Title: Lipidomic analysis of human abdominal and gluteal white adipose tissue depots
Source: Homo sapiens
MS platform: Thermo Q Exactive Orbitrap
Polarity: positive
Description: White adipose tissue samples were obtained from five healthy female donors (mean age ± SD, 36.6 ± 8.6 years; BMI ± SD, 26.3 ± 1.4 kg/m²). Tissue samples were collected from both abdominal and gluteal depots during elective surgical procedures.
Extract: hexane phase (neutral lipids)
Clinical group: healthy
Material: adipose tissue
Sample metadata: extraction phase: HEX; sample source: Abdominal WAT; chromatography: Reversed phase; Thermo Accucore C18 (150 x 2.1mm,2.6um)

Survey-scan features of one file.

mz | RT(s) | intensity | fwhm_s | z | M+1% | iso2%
429.2620 | 1891 | 1.9e5 | 337 | - | - | -
606.7880 | 1891 | 1.4e5 | 332 | - | - | -
255.2322 | 1893 | 1.8e5 | 565 | - | - | -
672.7783 | 1893 | 1.3e5 | 291 | - | - | -
587.5477 | 1893 | 9.4e4 | 210 | - | - | -
725.6127 | 1893 | 8.5e4 | 59 | - | - | -
335.2564 | 1893 | 6.3e4 | 16 | - | - | -
408.9174 | 1896 | 8.0e4 | 21 | - | - | -
427.2460 | 1896 | 7.5e4 | 19 | - | - | -
359.8593 | 1896 | 7.4e4 | 24 | - | - | -
385.1548 | 1899 | 1.7e5 | 405 | - | - | -
341.0941 | 1899 | 8.0e4 | 48 | - | - | -
670.5629 | 1899 | 7.8e4 | 29 | - | - | -
282.2796 | 1899 | 7.4e4 | 21 | - | - | -
767.7851 | 1901 | 8.2e4 | 184 | - | - | -
371.3273 | 1901 | 7.8e4 | 24 | - | - | -
333.3349 | 1901 | 6.8e4 | 21 | - | - | -
336.2385 | 1901 | 6.7e4 | 11 | - | - | -
385.2354 | 1904 | 1.5e5 | 411 | - | - | -
457.2756 | 1904 | 7.5e4 | 24 | - | - | -
612.5573 | 1907 | 6.8e5 | 597 | - | - | -
687.2024 | 1909 | 8.7e4 | 29 | - | - | -
303.1582 | 1909 | 8.4e4 | 72 | - | - | -
932.7933 | 1909 | 8.2e4 | 88 | - | - | -
307.1905 | 1909 | 7.3e4 | 72 | - | - | -
261.0773 | 1912 | 1.6e5 | 397 | - | - | -
285.2986 | 1912 | 9.3e4 | 337 | - | - | -
420.3330 | 1912 | 8.6e4 | 27 | - | - | -
648.4635 | 1912 | 8.0e4 | 59 | - | - | -
393.2993 | 1915 | 8.4e5 | 435 | - | - | -
548.8293 | 1915 | 2.8e5 | 304 | - | - | -
685.4367 | 1915 | 2.5e5 | 414 | 1 | 47 | -
575.8480 | 1915 | 9.2e4 | 162 | - | - | -
286.9077 | 1915 | 7.9e4 | 32 | - | - | -
614.8196 | 1917 | 3.8e5 | 264 | - | - | -
415.2733 | 1917 | 3.3e5 | 440 | - | - | -
521.3825 | 1917 | 2.7e5 | 486 | - | - | -
469.3299 | 1917 | 2.6e5 | 432 | - | - | -
455.3142 | 1917 | 1.6e5 | 414 | - | - | -
536.8035 | 1917 | 1.5e5 | 375 | - | - | -
454.2936 | 1917 | 1.2e5 | 340 | - | - | -
672.5263 | 1917 | 6.7e4 | 13 | - | - | -
480.8416 | 1920 | 3.2e5 | 315 | - | - | -
421.8891 | 1920 | 1.2e5 | 234 | - | - | -
557.4461 | 1920 | 9.2e4 | 353 | - | - | -
838.7489 | 1920 | 7.4e4 | 21 | - | - | -
652.5526 | 1920 | 6.8e4 | 16 | - | - | -
349.0606 | 1923 | 2.6e5 | 422 | - | - | -
549.4143 | 1923 | 1.6e5 | 456 | - | - | -
478.1791 | 1923 | 1.0e5 | 367 | - | - | -
502.4113 | 1923 | 8.1e4 | 128 | - | - | -
614.5652 | 1923 | 7.3e4 | 27 | - | - | -
269.1747 | 1923 | 7.3e4 | 29 | - | - | -
701.2552 | 1923 | 7.1e4 | 40 | - | - | -
429.2410 | 1925 | 6.6e5 | 299 | - | - | -
354.8949 | 1925 | 3.7e5 | 323 | - | - | -
616.8167 | 1925 | 2.4e5 | 269 | - | - | -
330.0089 | 1925 | 1.8e5 | 499 | - | - | -
659.2884 | 1925 | 1.6e5 | 370 | - | - | -
268.1993 | 1925 | 1.2e5 | 475 | - | - | -
255.1596 | 1925 | 9.2e4 | 372 | - | - | -
352.8980 | 1928 | 1.2e6 | 446 | - | - | -
752.7917 | 1928 | 1.7e5 | 210 | - | - | -
381.2255 | 1928 | 9.8e4 | 323 | - | - | -
314.2776 | 1928 | 8.2e4 | 56 | - | - | -
298.2461 | 1931 | 7.0e4 | 16 | - | - | -
699.7972 | 1933 | 1.0e5 | 261 | - | - | -
889.7692 | 1933 | 1.0e5 | 106 | - | - | -
348.9907 | 1936 | 2.2e5 | 339 | - | - | -
394.3024 | 1936 | 2.1e5 | 459 | - | - | -
493.3510 | 1936 | 1.6e5 | 467 | - | - | -
820.7795 | 1936 | 1.3e5 | 213 | - | - | -
337.2162 | 1936 | 7.3e4 | 32 | - | - | -
336.1292 | 1939 | 3.6e5 | 422 | - | - | -
750.7946 | 1939 | 2.6e5 | 218 | - | - | -
540.4479 | 1939 | 2.5e5 | 570 | - | - | -
818.7819 | 1939 | 1.9e5 | 200 | - | - | -
702.5377 | 1939 | 1.0e5 | 427 | - | - | -
742.7627 | 1939 | 1.0e5 | 258 | - | - | -
464.9123 | 1939 | 9.3e4 | 224 | - | - | -
698.5939 | 1939 | 8.2e4 | 16 | - | - | -
430.2438 | 1941 | 2.0e5 | 280 | - | - | -
886.7659 | 1941 | 1.3e5 | 149 | - | - | -
450.8965 | 1941 | 1.2e5 | 229 | - | - | -
488.9567 | 1941 | 1.2e5 | 285 | - | - | -
522.3857 | 1941 | 1.1e5 | 53 | - | - | -
470.3336 | 1941 | 8.8e4 | 106 | - | - | -
565.8192 | 1941 | 8.8e4 | 19 | - | - | -
532.8999 | 1941 | 8.3e4 | 19 | - | - | -
271.1157 | 1941 | 8.0e4 | 24 | - | - | -
448.3510 | 1941 | 7.2e4 | 13 | - | - | -
441.2985 | 1944 | 7.1e5 | 419 | - | - | -
391.1078 | 1944 | 1.9e5 | 312 | - | - | -
426.2188 | 1944 | 8.7e4 | 160 | - | - | -
648.4633 | 1944 | 8.3e4 | 13 | - | - | -
570.4377 | 1944 | 8.1e4 | 53 | - | - | -
255.1958 | 1944 | 7.0e4 | 19 | - | - | -
311.2573 | 1947 | 1.4e5 | 445 | - | - | -
954.7565 | 1947 | 1.1e5 | 146 | - | - | -
518.8842 | 1947 | 9.5e4 | 128 | - | - | -
437.8759 | 1949 | 3.8e5 | 467 | - | - | -
573.8512 | 1949 | 2.9e5 | 277 | - | - | -
505.8639 | 1949 | 2.9e5 | 467 | - | - | -
918.8117 | 1949 | 1.8e5 | 467 | - | - | -
507.8603 | 1949 | 9.7e4 | 221 | - | - | -
422.8825 | 1952 | 5.3e5 | 288 | - | - | -
641.8387 | 1952 | 2.5e5 | 250 | - | - | -
350.9876 | 1952 | 2.1e5 | 345 | - | - | -
709.8259 | 1952 | 2.1e5 | 173 | - | - | -
777.8137 | 1952 | 1.7e5 | 197 | - | - | -
281.1739 | 1952 | 1.5e5 | 475 | - | - | -
913.7870 | 1952 | 1.3e5 | 29 | - | - | -
845.8009 | 1952 | 1.2e5 | 173 | - | - | -
439.1509 | 1952 | 1.1e5 | 19 | - | - | -
326.3785 | 1955 | 1.5e6 | 597 | - | - | -
488.8734 | 1955 | 1.4e6 | 258 | - | - | -
556.8610 | 1955 | 1.3e6 | 210 | - | - | -
624.8484 | 1955 | 1.1e6 | 162 | 1 | 13 | 29
447.9047 | 1955 | 1.1e6 | 24 | - | - | -
692.8358 | 1955 | 9.7e5 | 120 | 1 | 11 | 32
760.8232 | 1955 | 8.6e5 | 82 | 1 | 15 | 33
828.8106 | 1955 | 6.9e5 | 19 | - | - | -
379.9170 | 1955 | 6.8e5 | 53 | - | - | -
896.7980 | 1955 | 6.0e5 | 11 | - | - | -
259.1329 | 1955 | 5.9e5 | 120 | - | - | -
490.8702 | 1955 | 4.5e5 | 248 | - | - | -
558.8579 | 1955 | 4.4e5 | 176 | - | - | -
964.7846 | 1955 | 4.2e5 | 13 | - | - | -
365.1059 | 1955 | 3.4e5 | 13 | - | - | -
332.3316 | 1955 | 3.2e5 | 518 | - | - | -
343.2956 | 1955 | 3.2e5 | 531 | - | - | -
311.9294 | 1955 | 2.9e5 | 32 | - | - | -
340.3579 | 1955 | 2.7e5 | 544 | - | - | -
830.8089 | 1955 | 2.1e5 | 27 | - | - | -
417.3461 | 1955 | 2.0e5 | 144 | - | - | -
479.2626 | 1955 | 1.9e5 | 88 | - | - | -
342.3736 | 1955 | 1.6e5 | 502 | - | - | -
836.7347 | 1955 | 1.4e5 | 464 | - | - | -
258.1365 | 1955 | 1.3e5 | 293 | - | - | -
623.3045 | 1955 | 1.1e5 | 53 | - | - | -
303.1583 | 1955 | 9.5e4 | 29 | - | - | -
289.1781 | 1955 | 9.5e4 | 312 | - | - | -
736.8582 | 1957 | 1.5e6 | 11 | - | - | -
872.8330 | 1957 | 1.3e6 | 8 | - | - | -
256.9624 | 1957 | 1.0e6 | 16 | - | - | -
1178.7770 | 1957 | 1.0e6 | 8 | - | - | -
940.8204 | 1957 | 9.6e5 | 8 | - | - | -
668.8712 | 1957 | 9.4e5 | 11 | - | - | -
515.8926 | 1957 | 9.2e5 | 19 | - | - | -
270.9781 | 1957 | 8.1e5 | 64 | - | - | -
423.1997 | 1957 | 7.7e5 | 197 | 1 | 23 | -
451.2311 | 1957 | 7.3e5 | 178 | 1 | 20 | -
583.8800 | 1957 | 7.2e5 | 16 | - | - | -
273.1677 | 1957 | 7.0e5 | 24 | - | - | -
651.8675 | 1957 | 6.3e5 | 13 | - | - | -
719.8548 | 1957 | 5.7e5 | 13 | - | - | -
460.9251 | 1957 | 5.6e5 | 16 | - | - | -
299.1106 | 1957 | 5.1e5 | 472 | - | - | -
528.9128 | 1957 | 4.9e5 | 13 | - | - | -
351.0997 | 1957 | 4.8e5 | 24 | 1 | 23 | -
787.8417 | 1957 | 4.6e5 | 13 | - | - | -
474.9408 | 1957 | 4.3e5 | 13 | - | - | -
890.7809 | 1957 | 4.2e5 | 520 | - | - | -
664.8873 | 1957 | 4.2e5 | 13 | - | - | -
855.8296 | 1957 | 4.2e5 | 13 | - | - | -
923.8162 | 1957 | 4.1e5 | 11 | - | - | -
596.9001 | 1957 | 3.9e5 | 13 | - | - | -
771.3534 | 1957 | 3.7e5 | 8 | - | - | -
542.9285 | 1957 | 3.6e5 | 11 | - | - | -
392.9374 | 1957 | 3.4e5 | 13 | - | - | -
365.2777 | 1957 | 3.3e5 | 16 | - | - | -
1032.7726 | 1957 | 3.3e5 | 13 | - | - | -
991.8039 | 1957 | 3.3e5 | 11 | - | - | -
765.8375 | 1957 | 3.2e5 | 11 | - | - | -
406.9532 | 1957 | 2.9e5 | 11 | - | - | -
800.8627 | 1957 | 2.8e5 | 11 | - | - | -
732.8747 | 1957 | 2.8e5 | 13 | - | - | -
259.1520 | 1957 | 2.8e5 | 29 | - | - | -
610.9156 | 1957 | 2.8e5 | 13 | - | - | -
678.9030 | 1957 | 2.5e5 | 11 | - | - | -
746.8903 | 1957 | 2.1e5 | 11 | - | - | -
868.8529 | 1957 | 1.9e5 | 11 | - | - | -
261.1107 | 1957 | 1.8e5 | 197 | - | - | -
600.8851 | 1957 | 1.7e5 | 13 | - | - | -
317.1154 | 1957 | 1.7e5 | 56 | - | - | -
271.1885 | 1957 | 1.6e5 | 27 | - | - | -
457.2767 | 1957 | 1.5e5 | 16 | - | - | -
294.2409 | 1957 | 1.4e5 | 122 | - | - | -
651.3360 | 1957 | 1.3e5 | 250 | - | - | -
919.8155 | 1957 | 1.2e5 | 377 | - | - | -
866.7778 | 1957 | 1.2e5 | 318 | - | - | -
331.2097 | 1957 | 1.1e5 | 21 | - | - | -
315.1784 | 1957 | 1.0e5 | 21 | - | - | -
301.1623 | 1957 | 9.7e4 | 13 | - | - | -
446.8884 | 1960 | 1.2e6 | 11 | - | - | -
378.9008 | 1960 | 8.9e5 | 11 | - | - | -
514.8762 | 1960 | 8.3e5 | 11 | - | - | -
582.8633 | 1960 | 7.6e5 | 11 | - | - | -
650.8510 | 1960 | 6.0e5 | 11 | - | - | -
718.8384 | 1960 | 4.7e5 | 11 | - | - | -
